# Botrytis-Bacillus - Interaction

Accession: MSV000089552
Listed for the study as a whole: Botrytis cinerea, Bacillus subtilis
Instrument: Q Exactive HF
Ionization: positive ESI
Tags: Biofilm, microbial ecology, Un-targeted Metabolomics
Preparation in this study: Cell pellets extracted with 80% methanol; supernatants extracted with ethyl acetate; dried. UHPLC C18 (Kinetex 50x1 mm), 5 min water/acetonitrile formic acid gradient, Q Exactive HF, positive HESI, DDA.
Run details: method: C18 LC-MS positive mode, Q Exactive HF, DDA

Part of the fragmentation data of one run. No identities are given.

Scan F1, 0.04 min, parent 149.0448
m/z & rel. int. \\
65.039 & 135 \\
73.047 & 550 \\
75.027 & 285 \\
91.058 & 999 \\
93.037 & 619 \\
115.970 & 196 \\
116.966 & 124 \\
121.029 & 355 \\
121.038 & 148 \\
149.045 & 564 \\

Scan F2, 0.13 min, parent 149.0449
m/z & rel. int. \\
73.047 & 449 \\
75.027 & 281 \\
79.949 & 89 \\
91.058 & 999 \\
93.037 & 582 \\
115.970 & 307 \\
116.966 & 160 \\
121.028 & 313 \\
121.038 & 90 \\
149.045 & 543 \\

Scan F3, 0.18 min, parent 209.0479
m/z & rel. int. \\
89.901 & 172 \\
143.965 & 259 \\
185.928 & 233 \\
192.884 & 140 \\
203.938 & 999 \\
209.048 & 182 \\

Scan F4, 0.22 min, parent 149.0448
m/z & rel. int. \\
73.047 & 397 \\
75.027 & 256 \\
91.058 & 999 \\
93.037 & 443 \\
115.970 & 256 \\
116.966 & 150 \\
121.028 & 272 \\
143.977 & 119 \\
149.045 & 604 \\

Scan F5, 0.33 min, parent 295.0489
m/z & rel. int. \\
56.965 & 130 \\
141.022 & 360 \\
151.054 & 119 \\
159.033 & 999 \\
177.044 & 212 \\
185.012 & 156 \\
203.023 & 337 \\
208.993 & 62 \\
221.034 & 158 \\
224.260 & 61 \\

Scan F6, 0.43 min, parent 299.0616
m/z & rel. int. \\
56.966 & 174 \\
185.013 & 82 \\
189.007 & 430 \\
203.041 & 60 \\
207.018 & 761 \\
225.028 & 55 \\
281.101 & 59 \\
283.029 & 212 \\
285.028 & 97 \\
299.062 & 999 \\

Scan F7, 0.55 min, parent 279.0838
m/z & rel. int. \\
85.040 & 93 \\
107.050 & 169 \\
146.060 & 82 \\
163.087 & 65 \\
191.081 & 143 \\
219.076 & 81 \\
222.206 & 117 \\
231.064 & 125 \\
261.070 & 244 \\
279.083 & 999 \\

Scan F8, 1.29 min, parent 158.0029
m/z & rel. int. \\
72.081 & 63 \\
78.998 & 75 \\
97.008 & 360 \\
106.992 & 220 \\
113.060 & 34 \\
125.003 & 999 \\
148.018 & 28 \\

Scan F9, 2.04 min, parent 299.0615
m/z & rel. int. \\
86.097 & 91 \\
185.071 & 48 \\
211.087 & 97 \\
221.008 & 71 \\
223.087 & 328 \\
249.102 & 115 \\
267.113 & 999 \\
283.031 & 49 \\
285.027 & 46 \\
299.062 & 326 \\

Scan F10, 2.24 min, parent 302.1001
m/z & rel. int. \\
74.097 & 78 \\
155.031 & 134 \\
156.066 & 48 \\
188.068 & 122 \\
210.112 & 215 \\
224.279 & 79 \\
238.107 & 999 \\
256.118 & 548 \\
284.113 & 312 \\
302.100 & 356 \\

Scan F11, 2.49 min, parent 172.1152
m/z & rel. int. \\
61.011 & 107 \\
75.027 & 442 \\
79.022 & 130 \\
93.037 & 999 \\
95.016 & 43 \\
107.052 & 69 \\
121.068 & 839 \\
139.079 & 45 \\
144.082 & 52 \\
149.099 & 210 \\

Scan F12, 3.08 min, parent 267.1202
m/z & rel. int. \\
57.936 & 25 \\
120.081 & 27 \\
164.107 & 41 \\
206.081 & 32 \\
221.138 & 27 \\
223.088 & 35 \\
223.230 & 86 \\
248.092 & 103 \\
249.100 & 29 \\
267.120 & 999 \\

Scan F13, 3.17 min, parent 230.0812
m/z & rel. int. \\
129.070 & 95 \\
156.081 & 999 \\
184.076 & 602 \\
212.071 & 305 \\
230.082 & 32 \\

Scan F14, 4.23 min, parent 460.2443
m/z & rel. int. \\
86.097 & 74 \\
138.052 & 109 \\
169.088 & 73 \\
182.120 & 78 \\
250.103 & 117 \\
301.157 & 75 \\
318.148 & 121 \\
346.143 & 157 \\
363.189 & 595 \\
460.242 & 999 \\

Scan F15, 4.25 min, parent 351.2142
m/z & rel. int. \\
55.055 & 39 \\
69.070 & 60 \\
113.130 & 39 \\
120.081 & 39 \\
210.091 & 42 \\
221.935 & 117 \\
252.120 & 133 \\
259.143 & 83 \\
333.203 & 46 \\
351.217 & 999 \\

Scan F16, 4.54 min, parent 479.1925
m/z & rel. int. \\
103.029 & 64 \\
263.082 & 657 \\
281.092 & 550 \\
291.119 & 54 \\
309.087 & 895 \\
376.166 & 999 \\
466.705 & 55 \\

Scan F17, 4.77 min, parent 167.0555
m/z & rel. int. \\
107.085 & 699 \\
112.863 & 419 \\
121.084 & 582 \\
167.055 & 999 \\

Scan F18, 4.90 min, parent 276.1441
m/z & rel. int. \\
155.019 & 219 \\
169.035 & 327 \\
171.014 & 451 \\
183.050 & 169 \\
197.066 & 602 \\
199.045 & 384 \\
221.863 & 105 \\
225.097 & 999 \\
227.076 & 343 \\
253.128 & 821 \\

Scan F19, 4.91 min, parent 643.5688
m/z & rel. int. \\
58.066 & 113 \\
91.055 & 271 \\
212.237 & 185 \\
219.020 & 43 \\
304.300 & 999 \\

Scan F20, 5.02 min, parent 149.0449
m/z & rel. int. \\
65.040 & 187 \\
73.047 & 346 \\
75.027 & 264 \\
91.058 & 999 \\
93.037 & 464 \\
107.050 & 206 \\
121.029 & 598 \\
121.039 & 114 \\
149.045 & 439 \\

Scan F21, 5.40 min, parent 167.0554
m/z & rel. int. \\
81.070 & 608 \\
95.049 & 772 \\
107.085 & 610 \\
121.101 & 617 \\
139.123 & 612 \\
167.056 & 999 \\

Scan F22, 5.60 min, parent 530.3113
m/z & rel. int. \\
57.071 & 84 \\
64.149 & 50 \\
65.400 & 52 \\
72.592 & 54 \\
74.097 & 999 \\
119.086 & 254 \\
121.447 & 43 \\
158.519 & 44 \\
224.315 & 104 \\

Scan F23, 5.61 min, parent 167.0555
m/z & rel. int. \\
107.086 & 575 \\
121.101 & 976 \\
125.107 & 669 \\
149.132 & 453 \\
167.055 & 999 \\

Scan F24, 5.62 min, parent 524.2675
m/z & rel. int. \\
51.304 & 54 \\
81.752 & 52 \\
88.620 & 50 \\
90.337 & 57 \\
120.081 & 999 \\
137.461 & 56 \\
166.086 & 298 \\
213.510 & 52 \\
224.305 & 112 \\
224.327 & 90 \\

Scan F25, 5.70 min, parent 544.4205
m/z & rel. int. \\
57.070 & 81 \\
74.097 & 999 \\
218.757 & 126 \\
303.316 & 29 \\

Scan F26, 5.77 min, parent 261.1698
m/z & rel. int. \\
169.035 & 889 \\
171.014 & 654 \\
195.087 & 303 \\
197.066 & 999 \\
199.045 & 500 \\
223.118 & 519 \\
225.097 & 890 \\
227.076 & 280 \\
251.149 & 664 \\
253.128 & 376 \\

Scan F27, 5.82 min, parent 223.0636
m/z & rel. int. \\
57.071 & 134 \\
91.058 & 216 \\
149.023 & 999 \\
167.035 & 76 \\
223.063 & 395 \\

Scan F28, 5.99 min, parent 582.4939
m/z & rel. int. \\
57.071 & 152 \\
62.749 & 52 \\
74.097 & 999 \\
85.463 & 66 \\
164.624 & 70 \\
172.461 & 64 \\
224.332 & 154 \\
259.168 & 60 \\

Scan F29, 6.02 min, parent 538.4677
m/z & rel. int. \\
57.071 & 98 \\
71.967 & 53 \\
74.097 & 999 \\
95.979 & 59 \\
122.898 & 58 \\
303.326 & 99 \\
314.076 & 60 \\
425.361 & 50 \\

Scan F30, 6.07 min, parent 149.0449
m/z & rel. int. \\
73.047 & 346 \\
75.027 & 231 \\
91.058 & 999 \\
93.937 & 218 \\
121.029 & 943 \\
121.039 & 210 \\
149.045 & 553 \\

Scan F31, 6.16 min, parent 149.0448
m/z & rel. int. \\
73.047 & 505 \\
91.058 & 819 \\
121.028 & 999 \\
149.045 & 448 \\

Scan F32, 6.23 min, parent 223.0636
m/z & rel. int. \\
50.415 & 94 \\
66.132 & 102 \\
77.869 & 108 \\
91.058 & 140 \\
92.300 & 107 \\
119.707 & 114 \\
156.080 & 99 \\
218.461 & 999 \\
223.063 & 178 \\

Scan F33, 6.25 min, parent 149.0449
m/z & rel. int. \\
75.027 & 605 \\
91.058 & 999 \\
93.070 & 506 \\
121.028 & 784 \\
145.190 & 510 \\

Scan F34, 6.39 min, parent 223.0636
m/z & rel. int. \\
51.033 & 160 \\
89.061 & 174 \\
109.729 & 158 \\
181.626 & 180 \\
209.459 & 221 \\
218.598 & 555 \\
218.625 & 999 \\
223.063 & 393 \\

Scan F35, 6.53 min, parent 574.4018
m/z & rel. int. \\
57.071 & 145 \\
74.097 & 999 \\
215.033 & 51 \\
305.093 & 62 \\
361.159 & 73 \\
441.277 & 51 \\
445.247 & 78 \\
501.312 & 64 \\
516.573 & 53 \\

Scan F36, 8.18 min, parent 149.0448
m/z & rel. int. \\
65.039 & 386 \\
73.047 & 395 \\
87.013 & 257 \\
91.057 & 999 \\
93.037 & 488 \\
121.028 & 855 \\
121.038 & 412 \\
149.044 & 614 \\

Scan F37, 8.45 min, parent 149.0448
m/z & rel. int. \\
65.039 & 138 \\
73.047 & 365 \\
75.027 & 151 \\
91.058 & 999 \\
93.037 & 420 \\
113.964 & 270 \\
121.029 & 765 \\
121.038 & 176 \\
123.148 & 141 \\
149.045 & 560 \\

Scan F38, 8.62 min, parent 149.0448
m/z & rel. int. \\
72.938 & 191 \\
73.047 & 428 \\
75.027 & 219 \\
91.058 & 999 \\
93.037 & 496 \\
107.906 & 184 \\
115.970 & 318 \\
121.029 & 387 \\
138.987 & 224 \\
149.045 & 513 \\

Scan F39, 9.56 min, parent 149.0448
m/z & rel. int. \\
73.047 & 435 \\
75.027 & 382 \\
86.973 & 115 \\
91.058 & 999 \\
93.038 & 530 \\
115.970 & 315 \\
116.966 & 140 \\
121.028 & 379 \\
143.927 & 121 \\
149.045 & 633 \\
